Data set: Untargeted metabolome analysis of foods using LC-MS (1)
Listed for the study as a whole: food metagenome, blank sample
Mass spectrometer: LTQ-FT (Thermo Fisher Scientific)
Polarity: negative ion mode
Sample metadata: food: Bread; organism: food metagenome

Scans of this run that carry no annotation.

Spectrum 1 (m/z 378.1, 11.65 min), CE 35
- {342.0, 252}
- {340.9, 256}
- {281.9, 237}
- {280.9, 233}
- {262.9, 83}
- {222.1, 88}
- {180.0, 170}
- {178.9, 442}
- {162.0, 422}
- {161.0, 1000}

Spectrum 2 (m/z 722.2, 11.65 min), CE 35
- {685.0, 97}
- {539.2, 1000}
- {503.5, 61}
- {380.0, 42}
- {379.3, 200}
- {376.6, 77}
- {322.3, 73}

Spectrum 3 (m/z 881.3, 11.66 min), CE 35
- {865.4, 1000}
- {862.9, 177}
- {823.5, 265}

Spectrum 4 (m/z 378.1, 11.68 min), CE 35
- {342.1, 135}
- {341.0, 374}
- {282.0, 91}
- {280.9, 292}
- {262.9, 88}
- {221.1, 77}
- {180.0, 81}
- {178.9, 336}
- {162.0, 249}
- {161.0, 1000}

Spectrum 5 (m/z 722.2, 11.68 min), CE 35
- {704.2, 96}
- {602.1, 223}
- {539.1, 1000}
- {442.8, 147}
- {380.2, 690}
- {379.0, 508}
- {377.1, 292}
- {322.2, 51}

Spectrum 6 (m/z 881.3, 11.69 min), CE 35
- {865.2, 888}
- {503.3, 1000}
- {378.3, 978}

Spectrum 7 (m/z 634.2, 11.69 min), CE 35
- {595.4, 55}
- {377.2, 486}
- {292.1, 932}
- {242.1, 1000}

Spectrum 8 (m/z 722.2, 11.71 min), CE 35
- {701.4, 43}
- {662.7, 113}
- {539.4, 326}
- {538.8, 95}
- {391.3, 85}
- {380.3, 304}
- {379.3, 1000}
- {378.6, 201}
- {377.4, 196}

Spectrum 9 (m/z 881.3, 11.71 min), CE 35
- {865.6, 543}
- {864.5, 65}
- {763.3, 82}
- {665.3, 218}
- {541.1, 197}
- {540.2, 1000}
- {539.6, 594}
- {504.1, 98}
- {351.8, 125}

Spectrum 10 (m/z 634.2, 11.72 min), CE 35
- {377.2, 516}
- {292.1, 709}
- {242.1, 1000}

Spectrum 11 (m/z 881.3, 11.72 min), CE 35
- {862.1, 1000}
- {838.6, 563}

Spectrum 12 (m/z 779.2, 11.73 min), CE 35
- {742.2, 166}
- {741.2, 838}
- {740.2, 566}
- {703.2, 1000}
- {620.9, 283}
- {619.1, 357}
- {521.2, 62}
- {461.3, 119}
- {448.3, 153}
- {437.2, 243}

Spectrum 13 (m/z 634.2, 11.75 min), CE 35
- {584.0, 40}
- {377.2, 521}
- {292.0, 977}
- {242.2, 1000}

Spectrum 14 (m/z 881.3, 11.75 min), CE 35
- {862.4, 1000}
- {845.9, 194}
- {843.8, 693}
- {435.2, 106}
- {375.9, 308}

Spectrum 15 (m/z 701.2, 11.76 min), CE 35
- {665.3, 1000}
- {605.0, 15}
- {587.1, 39}
- {545.3, 39}
- {502.9, 27}
- {442.7, 17}
- {425.1, 23}
- {383.3, 19}
- {341.0, 27}

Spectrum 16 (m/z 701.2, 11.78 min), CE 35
- {665.2, 1000}
- {605.1, 11}
- {587.2, 31}
- {545.3, 27}
- {502.9, 21}
- {442.9, 12}
- {425.0, 16}
- {383.3, 13}
- {340.9, 23}

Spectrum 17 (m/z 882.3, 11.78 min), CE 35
- {862.2, 630}
- {844.0, 1000}

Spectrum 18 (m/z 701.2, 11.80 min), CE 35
- {665.2, 1000}
- {587.2, 18}
- {545.3, 21}
- {503.0, 19}
- {442.9, 13}
- {424.9, 12}
- {383.1, 13}
- {341.0, 19}

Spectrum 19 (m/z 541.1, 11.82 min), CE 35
- {505.3, 168}
- {504.2, 376}
- {503.2, 1000}
- {443.0, 51}
- {424.9, 98}
- {383.2, 56}
- {342.0, 38}
- {341.0, 112}
- {178.9, 41}
- {161.0, 77}

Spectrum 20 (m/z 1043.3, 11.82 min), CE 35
- {1025.3, 1000}
- {999.6, 883}
- {811.9, 798}

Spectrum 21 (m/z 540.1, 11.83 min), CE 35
- {504.2, 130}
- {503.2, 1000}
- {443.0, 43}
- {425.0, 76}
- {383.2, 46}
- {341.1, 103}
- {323.2, 17}
- {281.1, 19}
- {179.0, 28}
- {161.0, 47}

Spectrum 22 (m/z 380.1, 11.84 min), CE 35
- {343.3, 142}
- {342.2, 839}
- {341.2, 612}
- {281.8, 257}
- {264.0, 126}
- {222.1, 130}
- {179.9, 252}
- {179.0, 340}
- {162.0, 493}
- {160.9, 1000}

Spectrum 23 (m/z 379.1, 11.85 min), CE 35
- {343.2, 129}
- {342.1, 325}
- {341.1, 744}
- {281.9, 71}
- {280.8, 265}
- {263.1, 106}
- {221.1, 101}
- {179.0, 545}
- {161.9, 159}
- {160.9, 1000}

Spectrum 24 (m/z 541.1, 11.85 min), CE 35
- {505.3, 150}
- {504.2, 460}
- {503.2, 1000}
- {443.0, 55}
- {425.0, 81}
- {383.2, 69}
- {342.1, 31}
- {341.0, 125}
- {179.0, 52}
- {161.0, 61}

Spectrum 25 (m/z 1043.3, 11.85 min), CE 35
- {770.1, 1000}

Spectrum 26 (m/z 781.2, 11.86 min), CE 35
- {745.3, 928}
- {743.2, 1000}
- {723.5, 495}
- {707.4, 563}
- {705.4, 810}
- {704.3, 626}
- {703.2, 708}
- {702.5, 570}
- {529.1, 354}
- {438.9, 929}

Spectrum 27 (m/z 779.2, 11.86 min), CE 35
- {743.2, 190}
- {742.0, 422}
- {741.1, 1000}
- {740.3, 942}
- {704.4, 434}
- {703.3, 951}
- {702.2, 464}
- {701.3, 269}
- {437.0, 549}
- {435.3, 161}

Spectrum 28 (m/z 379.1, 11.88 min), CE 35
- {343.2, 136}
- {342.1, 305}
- {341.1, 1000}
- {280.8, 173}
- {262.8, 87}
- {221.0, 106}
- {178.9, 488}
- {162.0, 117}
- {161.0, 811}
- {142.9, 68}

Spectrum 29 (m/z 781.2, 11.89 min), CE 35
- {762.1, 455}
- {745.3, 257}
- {744.5, 208}
- {723.1, 312}
- {722.4, 245}
- {705.4, 479}
- {687.2, 172}
- {439.1, 1000}
- {437.9, 207}
- {276.0, 175}

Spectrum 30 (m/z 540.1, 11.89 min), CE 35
- {504.2, 153}
- {503.2, 1000}
- {443.0, 20}
- {425.1, 34}
- {383.3, 21}
- {377.3, 44}
- {341.1, 81}
- {323.2, 13}
- {179.1, 22}
- {161.1, 26}

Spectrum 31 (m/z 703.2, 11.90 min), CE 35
- {667.3, 206}
- {666.3, 504}
- {665.3, 1000}
- {383.3, 14}

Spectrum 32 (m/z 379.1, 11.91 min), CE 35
- {343.2, 128}
- {342.2, 321}
- {341.1, 1000}
- {280.8, 163}
- {262.9, 70}
- {221.0, 93}
- {217.0, 74}
- {179.0, 399}
- {161.9, 83}
- {161.0, 576}

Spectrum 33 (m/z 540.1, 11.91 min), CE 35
- {504.2, 180}
- {503.2, 1000}
- {443.1, 17}
- {425.0, 26}
- {383.3, 18}
- {377.2, 53}
- {341.1, 66}
- {281.0, 14}
- {179.1, 21}
- {161.0, 22}

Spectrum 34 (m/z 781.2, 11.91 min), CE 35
- {742.6, 700}
- {721.5, 521}
- {705.4, 970}
- {703.9, 470}
- {690.4, 926}
- {667.5, 216}
- {625.0, 385}
- {439.1, 1000}
- {438.0, 446}
- {323.0, 426}

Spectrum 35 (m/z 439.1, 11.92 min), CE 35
- {421.1, 289}
- {379.0, 386}
- {341.2, 338}
- {322.8, 100}
- {277.1, 248}
- {259.0, 195}
- {221.1, 159}
- {179.0, 1000}
- {161.0, 900}
- {142.9, 169}

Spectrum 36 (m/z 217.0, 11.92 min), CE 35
- {181.0, 103}
- {180.0, 12}
- {179.0, 1000}
- {161.0, 57}
- {143.0, 28}
- {130.8, 12}
- {118.9, 20}
- {89.0, 17}

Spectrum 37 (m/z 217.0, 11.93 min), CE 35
- {181.1, 94}
- {180.3, 19}
- {179.0, 1000}
- {161.0, 51}
- {143.0, 22}
- {119.0, 15}
- {88.9, 18}

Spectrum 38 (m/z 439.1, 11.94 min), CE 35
- {421.1, 297}
- {379.2, 321}
- {341.1, 388}
- {323.1, 169}
- {277.0, 294}
- {259.0, 428}
- {221.1, 152}
- {178.9, 1000}
- {161.0, 697}
- {143.1, 119}

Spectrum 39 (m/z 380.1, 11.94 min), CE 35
- {344.3, 138}
- {343.1, 110}
- {342.1, 1000}
- {341.2, 857}
- {281.9, 94}
- {217.0, 116}
- {180.0, 131}
- {178.9, 278}
- {162.0, 175}
- {160.9, 472}

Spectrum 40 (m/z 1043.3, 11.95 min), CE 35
- {744.5, 1000}
- {540.9, 602}

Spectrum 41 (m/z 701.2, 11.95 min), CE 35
- {667.3, 211}
- {666.3, 434}
- {665.2, 1000}
- {545.3, 10}
- {502.8, 12}
- {341.1, 15}

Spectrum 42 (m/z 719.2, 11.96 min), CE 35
- {683.4, 1000}

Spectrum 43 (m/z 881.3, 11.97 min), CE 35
- {862.1, 1000}
- {852.8, 669}
- {843.0, 544}
- {429.5, 517}

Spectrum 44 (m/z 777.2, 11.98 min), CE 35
- {741.3, 783}
- {739.3, 1000}
- {703.4, 810}
- {701.2, 892}
- {665.1, 114}
- {623.5, 59}
- {590.2, 19}
- {459.3, 70}
- {435.0, 262}
- {414.8, 28}

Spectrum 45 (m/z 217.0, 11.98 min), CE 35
- {181.1, 87}
- {180.2, 14}
- {179.0, 1000}
- {161.0, 53}
- {143.1, 26}
- {118.9, 20}
- {88.9, 11}

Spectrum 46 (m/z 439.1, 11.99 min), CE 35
- {421.2, 367}
- {379.2, 173}
- {341.1, 382}
- {280.8, 101}
- {277.0, 284}
- {262.9, 85}
- {259.2, 167}
- {221.1, 235}
- {178.9, 1000}
- {161.0, 521}

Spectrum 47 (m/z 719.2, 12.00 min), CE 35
- {683.2, 1000}
- {680.8, 654}

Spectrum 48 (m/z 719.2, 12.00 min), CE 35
- {702.9, 1000}
- {702.2, 244}
- {631.2, 97}
- {460.9, 246}
- {379.0, 617}
- {216.9, 118}

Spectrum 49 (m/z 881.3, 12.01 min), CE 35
- {862.2, 1000}

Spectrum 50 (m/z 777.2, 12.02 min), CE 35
- {741.2, 832}
- {739.2, 1000}
- {703.3, 654}
- {701.2, 285}
- {665.2, 161}
- {631.8, 76}
- {621.3, 189}
- {591.0, 30}
- {434.9, 476}

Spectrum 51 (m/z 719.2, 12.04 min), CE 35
- {539.0, 996}
- {527.1, 738}
- {406.6, 1000}
- {359.4, 841}
- {214.3, 585}

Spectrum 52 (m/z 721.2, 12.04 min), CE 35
- {703.5, 516}
- {685.3, 712}
- {682.2, 1000}
- {601.3, 299}
- {589.5, 204}
- {438.9, 151}

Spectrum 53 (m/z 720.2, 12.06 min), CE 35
- {702.3, 259}
- {684.2, 1000}
- {378.2, 290}

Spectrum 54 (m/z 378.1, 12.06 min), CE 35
- {342.1, 1000}
- {341.1, 709}
- {281.9, 68}
- {280.9, 90}
- {221.2, 63}
- {215.0, 107}
- {180.1, 192}
- {179.0, 337}
- {162.0, 172}
- {161.0, 317}

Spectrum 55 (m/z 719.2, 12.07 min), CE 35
- {703.1, 1000}
- {605.5, 109}
- {559.3, 103}
- {304.1, 216}
- {277.1, 145}

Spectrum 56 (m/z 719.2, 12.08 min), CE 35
- {682.4, 1000}
- {557.1, 501}
- {503.2, 642}
- {355.2, 331}

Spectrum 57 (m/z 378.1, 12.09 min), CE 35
- {342.1, 1000}
- {341.2, 779}
- {281.9, 75}
- {280.9, 78}
- {264.0, 43}
- {215.0, 105}
- {180.0, 251}
- {178.9, 432}
- {162.0, 232}
- {161.0, 470}

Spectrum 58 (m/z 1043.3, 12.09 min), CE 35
- {763.4, 1000}

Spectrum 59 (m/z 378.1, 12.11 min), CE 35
- {342.1, 284}
- {341.1, 1000}
- {323.0, 40}
- {280.9, 90}
- {221.0, 50}
- {215.1, 89}
- {180.0, 59}
- {178.9, 318}
- {162.0, 55}
- {161.0, 336}

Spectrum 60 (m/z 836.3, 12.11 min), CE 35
- {800.5, 1000}
- {799.4, 330}

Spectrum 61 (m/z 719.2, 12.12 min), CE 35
- {599.3, 1000}

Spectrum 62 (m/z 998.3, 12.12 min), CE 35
- {960.3, 1000}

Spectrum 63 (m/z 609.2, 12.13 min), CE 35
- {267.1, 1000}
- {249.3, 22}

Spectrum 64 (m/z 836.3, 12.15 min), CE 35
- {798.3, 1000}

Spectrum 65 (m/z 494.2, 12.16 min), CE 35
- {378.4, 253}
- {377.4, 1000}
- {262.4, 98}

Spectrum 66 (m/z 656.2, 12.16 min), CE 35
- {620.3, 419}
- {540.4, 392}
- {539.1, 1000}
- {295.0, 301}
- {265.2, 429}

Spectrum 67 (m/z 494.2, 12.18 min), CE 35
- {403.4, 247}
- {377.3, 1000}
- {295.8, 100}
- {276.0, 103}

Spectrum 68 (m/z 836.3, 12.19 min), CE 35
- {805.5, 1000}
- {798.3, 793}
- {383.2, 162}

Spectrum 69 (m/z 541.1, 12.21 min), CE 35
- {505.2, 190}
- {504.2, 563}
- {503.2, 1000}
- {379.2, 87}
- {378.2, 30}
- {377.3, 17}
- {342.1, 12}
- {341.1, 50}
- {221.1, 11}
- {179.0, 15}

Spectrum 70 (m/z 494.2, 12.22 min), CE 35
- {398.2, 185}
- {377.3, 1000}
- {268.7, 297}
- {227.2, 496}

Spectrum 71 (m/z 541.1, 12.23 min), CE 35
- {505.3, 172}
- {504.2, 429}
- {503.2, 1000}
- {425.1, 10}
- {379.2, 67}
- {378.2, 28}
- {377.2, 11}
- {342.1, 10}
- {341.1, 62}
- {179.0, 16}

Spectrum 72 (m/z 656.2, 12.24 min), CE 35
- {620.2, 382}
- {595.7, 1000}
- {540.2, 494}
- {539.2, 325}
- {330.1, 338}
- {328.2, 106}

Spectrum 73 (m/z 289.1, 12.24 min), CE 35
- {269.2, 14}
- {253.1, 1000}
- {251.3, 18}
- {250.7, 20}
- {216.2, 21}
- {196.9, 41}
- {181.1, 12}
- {125.1, 27}
- {108.7, 15}

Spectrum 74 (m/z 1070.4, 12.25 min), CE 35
- {312.7, 1000}

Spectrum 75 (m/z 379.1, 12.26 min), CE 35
- {343.1, 84}
- {342.1, 297}
- {341.1, 1000}
- {323.0, 90}
- {280.9, 93}
- {221.0, 80}
- {217.0, 77}
- {180.0, 132}
- {179.0, 656}
- {161.0, 501}

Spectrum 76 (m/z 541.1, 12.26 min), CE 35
- {505.3, 168}
- {504.2, 210}
- {503.2, 1000}
- {379.3, 64}
- {378.2, 19}
- {342.1, 10}
- {341.1, 70}
- {179.0, 25}

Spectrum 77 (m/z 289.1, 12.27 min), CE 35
- {253.1, 1000}
- {251.0, 37}
- {197.0, 43}
- {178.8, 22}
- {109.0, 19}

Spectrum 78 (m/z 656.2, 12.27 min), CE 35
- {620.1, 560}
- {546.3, 967}
- {541.2, 186}
- {540.0, 124}
- {539.2, 1000}
- {438.0, 250}

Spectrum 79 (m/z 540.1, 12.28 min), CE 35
- {504.2, 203}
- {503.2, 1000}
- {377.2, 75}
- {341.2, 46}
- {179.0, 14}

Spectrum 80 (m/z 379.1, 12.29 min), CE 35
- {343.2, 85}
- {342.2, 331}
- {341.1, 1000}
- {280.9, 99}
- {262.9, 77}
- {221.1, 90}
- {180.0, 93}
- {178.9, 717}
- {162.0, 79}
- {161.0, 620}

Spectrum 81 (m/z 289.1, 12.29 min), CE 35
- {271.2, 14}
- {253.1, 1000}
- {250.7, 22}
- {196.9, 19}
- {128.0, 14}

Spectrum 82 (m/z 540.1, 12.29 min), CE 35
- {504.3, 161}
- {503.3, 1000}
- {377.2, 67}
- {341.1, 51}
- {178.9, 16}

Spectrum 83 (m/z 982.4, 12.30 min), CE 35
- {961.7, 1000}

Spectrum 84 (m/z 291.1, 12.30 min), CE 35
- {255.3, 76}
- {254.1, 156}
- {253.0, 1000}
- {246.2, 31}
- {245.1, 25}
- {233.0, 15}
- {218.9, 20}
- {198.3, 24}
- {170.1, 29}
- {148.8, 21}

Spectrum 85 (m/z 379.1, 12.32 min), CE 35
- {343.2, 113}
- {342.0, 337}
- {341.1, 1000}
- {322.9, 83}
- {280.8, 106}
- {221.1, 75}
- {217.0, 73}
- {178.9, 847}
- {162.0, 74}
- {161.0, 722}

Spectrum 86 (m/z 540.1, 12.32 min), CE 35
- {504.3, 181}
- {503.2, 1000}
- {377.2, 68}
- {341.1, 47}
- {179.0, 14}

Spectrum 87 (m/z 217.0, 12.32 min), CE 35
- {181.1, 66}
- {180.1, 17}
- {178.9, 1000}
- {161.0, 57}
- {148.9, 11}
- {143.0, 29}
- {118.9, 17}
- {88.9, 11}

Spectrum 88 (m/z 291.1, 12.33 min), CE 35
- {255.2, 61}
- {254.1, 125}
- {253.1, 1000}
- {247.3, 25}
- {246.1, 82}
- {202.0, 20}
- {201.1, 20}
- {197.1, 20}
- {170.0, 23}
- {110.9, 23}

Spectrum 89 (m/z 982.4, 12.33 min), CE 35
- {946.0, 1000}

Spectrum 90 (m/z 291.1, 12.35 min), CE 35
- {272.2, 26}
- {255.0, 43}
- {254.2, 356}
- {253.1, 1000}
- {246.1, 97}
- {231.1, 21}
- {199.0, 97}
- {171.3, 18}
- {141.1, 21}
- {114.7, 15}

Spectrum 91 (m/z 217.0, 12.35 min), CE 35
- {199.0, 15}
- {181.1, 67}
- {180.0, 24}
- {179.0, 1000}
- {160.9, 56}
- {143.0, 27}
- {118.8, 26}

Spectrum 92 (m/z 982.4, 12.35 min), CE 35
- {961.8, 645}
- {944.7, 1000}
- {864.4, 740}

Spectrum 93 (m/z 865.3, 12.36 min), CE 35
- {829.3, 732}
- {827.3, 1000}
- {703.4, 34}
- {665.2, 108}
- {608.2, 148}
- {587.5, 140}
- {318.0, 38}

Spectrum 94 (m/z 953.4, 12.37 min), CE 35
- {893.9, 1000}
- {548.2, 813}

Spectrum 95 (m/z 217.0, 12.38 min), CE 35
- {199.0, 17}
- {181.0, 75}
- {178.9, 1000}
- {161.0, 60}
- {143.0, 27}
- {119.0, 32}
- {89.0, 17}

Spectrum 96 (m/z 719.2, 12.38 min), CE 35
- {687.3, 420}
- {683.2, 1000}
- {681.2, 650}
- {581.3, 458}
- {573.2, 260}
- {551.5, 266}
- {461.1, 135}
- {416.9, 229}
- {376.9, 375}
- {281.1, 283}

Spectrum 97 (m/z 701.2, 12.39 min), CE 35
- {665.2, 1000}
- {663.5, 11}
- {605.0, 18}
- {587.0, 73}
- {545.3, 68}
- {503.0, 64}
- {443.2, 16}
- {425.0, 29}
- {383.3, 27}
- {341.0, 54}

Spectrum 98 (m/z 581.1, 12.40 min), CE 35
- {545.0, 134}
- {485.1, 695}
- {467.1, 698}
- {443.1, 122}
- {425.1, 1000}
- {407.1, 75}
- {383.4, 117}
- {341.1, 152}
- {238.8, 77}
- {179.0, 168}

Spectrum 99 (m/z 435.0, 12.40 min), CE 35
- {416.2, 405}
- {405.1, 124}
- {399.0, 1000}
- {371.5, 110}
- {344.9, 92}
- {336.3, 547}
- {326.2, 132}
- {325.0, 132}
- {309.3, 132}
- {272.6, 230}

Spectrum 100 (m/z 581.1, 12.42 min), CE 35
- {545.0, 108}
- {484.9, 670}
- {467.1, 812}
- {443.1, 133}
- {425.2, 1000}
- {407.2, 102}
- {383.3, 110}
- {341.2, 124}
- {280.9, 74}
- {179.0, 186}

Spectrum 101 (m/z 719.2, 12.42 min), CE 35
- {688.2, 38}
- {683.4, 111}
- {681.2, 68}
- {680.3, 30}
- {664.6, 53}
- {582.3, 481}
- {581.2, 1000}
- {541.3, 49}
- {497.2, 98}
- {377.0, 157}

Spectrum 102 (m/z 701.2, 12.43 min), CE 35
- {665.2, 1000}
- {663.4, 11}
- {605.1, 28}
- {587.1, 99}
- {545.3, 90}
- {503.0, 94}
- {442.9, 38}
- {425.1, 21}
- {383.2, 28}
- {341.0, 74}

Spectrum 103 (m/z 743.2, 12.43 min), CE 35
- {707.1, 687}
- {647.2, 1000}
- {646.5, 247}
- {629.2, 701}
- {587.4, 553}
- {545.3, 135}
- {544.7, 359}
- {526.9, 183}
- {485.1, 735}
- {467.2, 262}

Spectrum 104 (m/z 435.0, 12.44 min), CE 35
- {417.0, 773}
- {399.2, 1000}
- {344.3, 494}
- {224.9, 201}
- {224.0, 369}

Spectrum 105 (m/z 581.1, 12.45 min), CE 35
- {545.0, 115}
- {485.1, 671}
- {467.1, 941}
- {443.1, 77}
- {425.2, 1000}
- {407.2, 120}
- {383.1, 181}
- {341.1, 142}
- {239.0, 67}
- {179.0, 182}

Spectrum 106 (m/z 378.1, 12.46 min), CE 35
- {342.1, 426}
- {341.1, 1000}
- {280.9, 137}
- {250.8, 99}
- {221.1, 89}
- {215.0, 132}
- {180.0, 198}
- {178.9, 972}
- {162.0, 199}
- {161.0, 992}

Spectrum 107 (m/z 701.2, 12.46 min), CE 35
- {665.1, 1000}
- {663.3, 24}
- {605.0, 20}
- {587.1, 105}
- {583.2, 20}
- {545.2, 105}
- {503.0, 113}
- {443.0, 36}
- {425.1, 36}
- {341.0, 79}

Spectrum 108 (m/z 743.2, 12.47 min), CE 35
- {707.2, 439}
- {647.2, 1000}
- {629.2, 851}
- {587.3, 75}
- {544.9, 41}
- {485.1, 422}
- {467.1, 97}
- {443.1, 177}
- {425.2, 307}
- {341.1, 162}

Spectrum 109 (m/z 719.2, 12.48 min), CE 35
- {689.7, 31}
- {683.1, 48}
- {681.1, 83}
- {600.7, 19}
- {582.2, 224}
- {581.2, 1000}
- {524.6, 20}
- {464.9, 21}
- {377.2, 62}
- {215.2, 39}

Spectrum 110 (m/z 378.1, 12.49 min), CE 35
- {342.2, 439}
- {341.1, 833}
- {282.0, 95}
- {280.9, 137}
- {215.1, 108}
- {180.0, 165}
- {178.9, 820}
- {161.9, 223}
- {161.0, 1000}
- {112.9, 80}

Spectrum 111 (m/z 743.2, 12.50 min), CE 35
- {707.0, 1000}
- {647.0, 818}
- {629.1, 857}
- {587.4, 325}
- {545.3, 70}
- {484.9, 570}
- {467.1, 295}
- {425.3, 231}
- {382.9, 62}
- {341.0, 211}

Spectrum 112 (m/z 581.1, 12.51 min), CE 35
- {486.0, 347}
- {485.0, 524}
- {468.1, 420}
- {467.0, 672}
- {427.1, 108}
- {426.1, 407}
- {425.1, 1000}
- {383.1, 186}
- {341.1, 117}
- {179.0, 195}

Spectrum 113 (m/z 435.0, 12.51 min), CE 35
- {417.0, 253}
- {399.0, 1000}
- {398.0, 271}
- {388.5, 156}
- {358.9, 160}
- {345.1, 407}
- {285.3, 332}
- {276.3, 175}
- {253.1, 139}
- {236.9, 236}

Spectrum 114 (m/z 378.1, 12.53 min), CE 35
- {342.1, 620}
- {341.2, 701}
- {282.1, 94}
- {280.9, 182}
- {215.0, 82}
- {180.1, 321}
- {179.0, 910}
- {162.1, 370}
- {161.0, 1000}
- {112.9, 103}

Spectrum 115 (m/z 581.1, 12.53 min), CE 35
- {485.9, 457}
- {485.0, 640}
- {468.1, 410}
- {467.1, 693}
- {427.2, 126}
- {426.1, 439}
- {425.1, 1000}
- {383.2, 149}
- {341.0, 197}
- {178.9, 172}

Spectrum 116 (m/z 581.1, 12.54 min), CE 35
- {545.0, 175}
- {485.1, 898}
- {468.1, 184}
- {467.0, 912}
- {455.2, 126}
- {426.1, 192}
- {425.1, 1000}
- {383.1, 186}
- {341.0, 147}
- {179.0, 211}

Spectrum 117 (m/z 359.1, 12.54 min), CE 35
- {323.1, 1000}
- {305.0, 129}
- {263.0, 151}
- {232.9, 127}
- {197.3, 42}
- {196.6, 35}
- {179.0, 58}
- {173.0, 26}
- {161.0, 52}
- {143.0, 33}

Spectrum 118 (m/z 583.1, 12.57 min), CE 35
- {486.0, 421}
- {485.0, 558}
- {468.0, 291}
- {467.0, 639}
- {427.1, 145}
- {426.2, 417}
- {425.1, 1000}
- {383.0, 183}
- {341.0, 146}
- {179.0, 201}
